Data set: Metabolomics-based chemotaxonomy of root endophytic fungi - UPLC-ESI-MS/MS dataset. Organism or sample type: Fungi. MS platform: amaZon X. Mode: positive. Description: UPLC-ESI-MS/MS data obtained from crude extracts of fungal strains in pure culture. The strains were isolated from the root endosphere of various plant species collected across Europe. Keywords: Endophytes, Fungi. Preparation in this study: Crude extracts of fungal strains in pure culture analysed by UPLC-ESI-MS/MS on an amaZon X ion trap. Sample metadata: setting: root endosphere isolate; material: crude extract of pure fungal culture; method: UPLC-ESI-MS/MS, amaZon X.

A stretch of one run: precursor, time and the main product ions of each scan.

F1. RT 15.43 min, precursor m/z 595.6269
+++ [30-100%]: m/z 255.140,313.174
++ [10-30%]: m/z 271.118,314.138
+ [0-10%]: m/z 273.163,317.241,372.263,449.214,509.188,549.269,551.452,576.314,577.354,578.398

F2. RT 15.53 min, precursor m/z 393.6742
+++ [30-100%]: m/z 268.122,269.156
++ [10-30%]: m/z 267.179,335.243
+ [0-10%]: m/z 185.027,199.053,209.099,211.090,235.066,241.135,251.077,253.066,270.165,309.152

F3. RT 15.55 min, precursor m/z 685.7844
+++ [30-100%]: m/z 393.428,397.240,398.240,422.241,458.334,466.209,531.303,562.178,589.334,649.460
++ [10-30%]: m/z 370.115,429.020,437.114,496.362

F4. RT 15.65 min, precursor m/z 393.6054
+++ [30-100%]: m/z 268.173,269.143
++ [10-30%]: m/z 267.175,335.234
+ [0-10%]: m/z 199.107,211.151,227.179,251.155,265.171,270.179,291.183,309.228,336.237,375.260

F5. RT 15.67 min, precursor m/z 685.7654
+++ [30-100%]: m/z 429.275,611.379,615.478,616.384,683.321
++ [10-30%]: m/z 218.241,387.147,467.178,489.254,494.305,617.352,655.321,666.325,667.420

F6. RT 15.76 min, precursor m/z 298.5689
+++ [30-100%]: m/z 175.803,253.139,280.241
++ [10-30%]: m/z 198.928,242.084,250.053,270.276
+ [0-10%]: m/z 251.185,279.229

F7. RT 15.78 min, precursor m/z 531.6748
+++ [30-100%]: m/z 211.147,263.261,307.149,315.159,317.148,411.231,473.312,484.444,511.245,512.377,513.258,514.321,516.267,529.405

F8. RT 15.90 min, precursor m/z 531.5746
+++ [30-100%]: m/z 315.140,333.202,473.274,511.438,512.406
++ [10-30%]: m/z 316.123,335.193,349.133,451.272,485.354,513.435,514.191,515.287,529.388

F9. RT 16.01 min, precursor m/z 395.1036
+++ [30-100%]: m/z 269.172
++ [10-30%]: m/z 268.121,270.209,271.178,293.195,311.146,337.261,377.315
+ [0-10%]: m/z 215.107,241.130,251.119,253.146,307.172,325.296

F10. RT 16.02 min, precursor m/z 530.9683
+++ [30-100%]: m/z 315.166,333.180,511.415,512.357
++ [10-30%]: m/z 345.160,349.101,359.078,493.215,513.344,514.283
+ [0-10%]: m/z 343.239,435.463,482.478,515.180

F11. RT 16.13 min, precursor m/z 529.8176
+++ [30-100%]: m/z 511.372,512.423
++ [10-30%]: m/z 315.182
+ [0-10%]: m/z 316.109,333.319,334.159,349.223,392.303,458.178,467.272,478.459,493.309,494.325,513.366

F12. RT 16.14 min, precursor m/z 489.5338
+++ [30-100%]: m/z 257.147,275.181,293.169
++ [10-30%]: m/z 137.054,165.117,173.109,191.139,215.185,229.221,239.138,276.125,471.429
+ [0-10%]: m/z 155.049,487.335

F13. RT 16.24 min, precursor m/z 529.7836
+++ [30-100%]: m/z 511.383,512.331
++ [10-30%]: m/z 315.203,333.183,494.375
+ [0-10%]: m/z 230.991,257.116,349.038,428.340,483.266,487.158,488.383,493.474,510.340

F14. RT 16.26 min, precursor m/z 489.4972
+++ [30-100%]: m/z 257.173,275.182,293.234,471.380,487.336
++ [10-30%]: m/z 137.059,165.117,215.146,229.132,239.101,276.084,472.400
+ [0-10%]: m/z 295.223,473.396

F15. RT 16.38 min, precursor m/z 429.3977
+++ [30-100%]: m/z 309.232,311.254,371.247
++ [10-30%]: m/z 147.132,261.125,310.314,325.106,330.393,409.420,410.290,411.146
+ [0-10%]: m/z 317.117,345.072,384.137

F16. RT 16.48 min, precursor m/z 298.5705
+++ [30-100%]: m/z 153.085,179.991,183.147,186.193,208.959,210.022,215.116,239.272,251.025,278.303,279.241,280.079,281.178
++ [10-30%]: m/z 208.177

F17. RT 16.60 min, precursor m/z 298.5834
+++ [30-100%]: m/z 252.366
++ [10-30%]: m/z 114.021,283.084
+ [0-10%]: m/z 268.262

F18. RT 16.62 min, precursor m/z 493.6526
+++ [30-100%]: m/z 243.156,261.156,279.211,475.381,476.389
++ [10-30%]: m/z 244.162
+ [0-10%]: m/z 159.162,165.149,262.182,312.980,314.197,447.385,474.507,477.478

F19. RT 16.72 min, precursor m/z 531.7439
+++ [30-100%]: m/z 513.458
++ [10-30%]: m/z 280.209,306.178,317.179,335.133,387.366,411.367,481.397,514.383,515.428
+ [0-10%]: m/z 329.272,365.241,488.240,497.335

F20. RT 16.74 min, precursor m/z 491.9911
+++ [30-100%]: m/z 277.179,295.191
++ [10-30%]: m/z 217.239,241.162,259.180,278.207
+ [0-10%]: m/z 147.159,149.126,167.161,175.096,193.144,231.203,296.207,475.461

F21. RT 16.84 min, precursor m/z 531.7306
+++ [30-100%]: m/z 195.026,317.264,349.107,485.269,486.167,487.237,513.430,514.318,515.420
++ [10-30%]: m/z 251.083,283.022,339.231,359.156,391.222

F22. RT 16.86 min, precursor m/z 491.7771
+++ [30-100%]: m/z 277.208,295.204
++ [10-30%]: m/z 241.167,259.204,278.206,296.208
+ [0-10%]: m/z 137.097,157.063,159.118,167.092,193.092,217.198,381.136,475.422

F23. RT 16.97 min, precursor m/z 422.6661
+++ [30-100%]: m/z 336.244
++ [10-30%]: m/z 148.145,337.264
+ [0-10%]: m/z 134.094,195.065,296.196,321.101,322.230,323.300,338.268,350.245,351.272,377.285,406.245

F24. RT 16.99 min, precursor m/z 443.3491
+++ [30-100%]: m/z 258.948,261.097,309.192,311.241,383.252,385.258,399.109,399.271,424.233,425.250,427.124,427.371,441.309,441.522

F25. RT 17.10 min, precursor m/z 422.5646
+++ [30-100%]: m/z 336.254
++ [10-30%]: m/z 321.142,322.240,337.236
+ [0-10%]: m/z 146.959,148.091,195.055,296.192,297.190,350.309,351.204,352.244,375.144,377.204

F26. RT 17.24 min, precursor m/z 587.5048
+++ [30-100%]: m/z 393.237,474.244,487.326,530.340,531.278,543.314,568.331,569.415,570.354
++ [10-30%]: m/z 335.097,341.146,475.228,529.378,556.388

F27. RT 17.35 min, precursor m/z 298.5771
+++ [30-100%]: m/z 115.022,178.988,269.253,279.147
+ [0-10%]: m/z 211.174,256.987

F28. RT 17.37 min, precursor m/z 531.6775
+++ [30-100%]: m/z 317.179
++ [10-30%]: m/z 349.105,513.307,514.503,515.274
+ [0-10%]: m/z 318.231,319.136,403.237,411.250,415.379,473.349,481.406,488.236,512.435

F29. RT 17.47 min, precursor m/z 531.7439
+++ [30-100%]: m/z 317.189,349.137
++ [10-30%]: m/z 318.180,359.181,373.200,411.333,473.287,481.430,484.410,485.310,487.337,512.470,513.211,515.297

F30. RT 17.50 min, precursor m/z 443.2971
+++ [30-100%]: m/z 261.117,311.248,385.277,397.088,399.333,425.201,426.391
++ [10-30%]: m/z 185.090,245.116,357.166,368.128,387.232,423.373,424.288

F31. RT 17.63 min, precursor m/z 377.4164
+++ [30-100%]: m/z 251.150,293.176
++ [10-30%]: m/z 195.158,253.162,283.192,297.243,307.146
+ [0-10%]: m/z 183.133,199.082,265.171,269.109,308.784,319.205,331.139

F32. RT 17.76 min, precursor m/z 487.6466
+++ [30-100%]: m/z 161.104,264.121,265.211,305.125,341.032,367.195,413.151,419.217,429.330,444.972,467.070,467.766,469.374,471.202

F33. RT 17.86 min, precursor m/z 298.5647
+++ [30-100%]: m/z 221.153,271.084,279.222
++ [10-30%]: m/z 133.116,139.959,185.209,192.960,197.177,244.147,253.077,256.302,279.772,280.272,296.804

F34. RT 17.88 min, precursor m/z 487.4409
+++ [30-100%]: m/z 305.074,403.765,415.179,431.186,441.238,445.953,464.114,464.778,465.312,468.233,469.498,471.250,476.695,485.265

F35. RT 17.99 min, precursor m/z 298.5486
+++ [30-100%]: m/z 132.959,159.147,198.147,198.892,228.053,233.249,238.022,250.960,256.834,272.928,279.000,279.898,281.198,283.905

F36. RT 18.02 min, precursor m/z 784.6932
+++ [30-100%]: m/z 306.014,502.286,598.424,644.710,735.852,737.565,764.281,764.622,765.181,767.251,768.616,777.576,779.418,781.551

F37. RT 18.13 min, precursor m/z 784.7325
+++ [30-100%]: m/z 502.219,502.904,503.362,599.302,625.372,723.369,738.385,763.976,765.277,765.515,766.329,767.365,779.434,781.192

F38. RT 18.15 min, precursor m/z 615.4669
+++ [30-100%]: m/z 597.449,598.412
++ [10-30%]: m/z 523.531,524.370,535.396,541.412,545.469,580.407,596.352
+ [0-10%]: m/z 245.244,471.256,516.772,531.283,599.128

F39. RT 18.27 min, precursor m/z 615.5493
+++ [30-100%]: m/z 597.403,598.505
++ [10-30%]: m/z 452.553,477.203,502.262,517.328,523.495,527.205,528.317,534.328,578.020,579.423,596.476,599.353

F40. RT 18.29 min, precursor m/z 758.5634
+++ [30-100%]: m/z 429.085,563.413,586.210,589.876,636.772,664.542,668.488,669.269,677.119,711.188,712.402,715.684,720.347,739.425

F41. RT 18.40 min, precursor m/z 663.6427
+++ [30-100%]: m/z 543.380,551.244,607.291
++ [10-30%]: m/z 495.240,496.199,544.316,552.282,608.348
+ [0-10%]: m/z 336.139,545.414,553.282,604.409,617.254,645.419

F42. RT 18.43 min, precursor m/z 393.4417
+++ [30-100%]: m/z 267.164,268.190,269.136,335.168,375.255
++ [10-30%]: m/z 171.099,213.157,249.165,251.175,291.130,323.158,374.932,376.254
+ [0-10%]: m/z 376.670

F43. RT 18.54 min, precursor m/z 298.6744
+++ [30-100%]: m/z 199.912,255.178,269.164,279.907
++ [10-30%]: m/z 197.839,200.075,218.211,232.991,261.911,270.165,274.772,294.801,295.104,296.881

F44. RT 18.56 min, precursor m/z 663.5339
+++ [30-100%]: m/z 543.338,544.385,551.280,607.249
++ [10-30%]: m/z 495.254,549.259,552.302,607.419,608.302
+ [0-10%]: m/z 496.180,615.533,617.685,618.100,647.278

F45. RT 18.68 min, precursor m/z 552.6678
+++ [30-100%]: m/z 361.859,491.745
++ [10-30%]: m/z 362.877,411.429,473.248,489.904,491.044,492.456,492.955,494.675,505.024,523.353,533.000,552.676

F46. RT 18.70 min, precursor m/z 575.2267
+++ [30-100%]: m/z 455.292,513.707
++ [10-30%]: m/z 456.355,495.369,514.683,527.684,528.324,528.663,549.248,551.707
+ [0-10%]: m/z 497.286,533.286,556.167,557.176

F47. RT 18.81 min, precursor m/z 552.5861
+++ [30-100%]: m/z 359.858,361.883,491.322
++ [10-30%]: m/z 455.224,473.193,473.891,490.093,491.933,492.222,493.660,494.236,494.916,523.401,523.709

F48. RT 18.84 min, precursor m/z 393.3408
+++ [30-100%]: m/z 268.152,269.142
++ [10-30%]: m/z 267.197,334.134,376.234,377.168
+ [0-10%]: m/z 149.020,159.082,173.028,251.287,266.041,282.187,333.187,373.162

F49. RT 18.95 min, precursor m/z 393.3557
+++ [30-100%]: m/z 267.122,268.167,269.157
++ [10-30%]: m/z 199.078,211.229,251.121,297.191,309.137,319.978,333.839,335.064,375.279,376.182,380.254

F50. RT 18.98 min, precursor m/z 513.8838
+++ [30-100%]: m/z 455.117,469.050,470.779,473.083,474.382,476.148,487.675,489.005,489.885,491.356,494.267,494.840,506.962,508.205

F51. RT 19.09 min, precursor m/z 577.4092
+++ [30-100%]: m/z 247.241,263.147,265.209,266.290,331.834,346.053,425.741,453.492,517.491,529.897,530.929,555.803,559.151,560.617

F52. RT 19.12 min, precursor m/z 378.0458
+++ [30-100%]: m/z 253.248,293.160,319.172,331.159,332.172,359.125,361.105
++ [10-30%]: m/z 159.049,171.109,254.100,283.198,295.189,333.184,343.171

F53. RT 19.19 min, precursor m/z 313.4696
+++ [30-100%]: m/z 137.149,163.057,190.084,199.128,203.053,217.272,227.209,238.809,257.265,267.084,269.178,288.893,295.178,296.088

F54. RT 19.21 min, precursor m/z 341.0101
+++ [30-100%]: m/z 109.103,177.102,227.103,265.198,281.176,285.236,293.199,296.053,298.084,321.100,322.061,322.304,323.087,324.212

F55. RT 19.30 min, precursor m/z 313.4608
+++ [30-100%]: m/z 109.150,183.115,197.022,241.120,257.141,295.186,296.147,310.866
++ [10-30%]: m/z 137.049,179.084,244.928,287.084,296.870,299.272

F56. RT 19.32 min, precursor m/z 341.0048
+++ [30-100%]: m/z 162.127,214.118,248.928,266.271,267.177,271.147,281.120,293.239,295.010,297.807,299.167,321.137,322.126,323.042
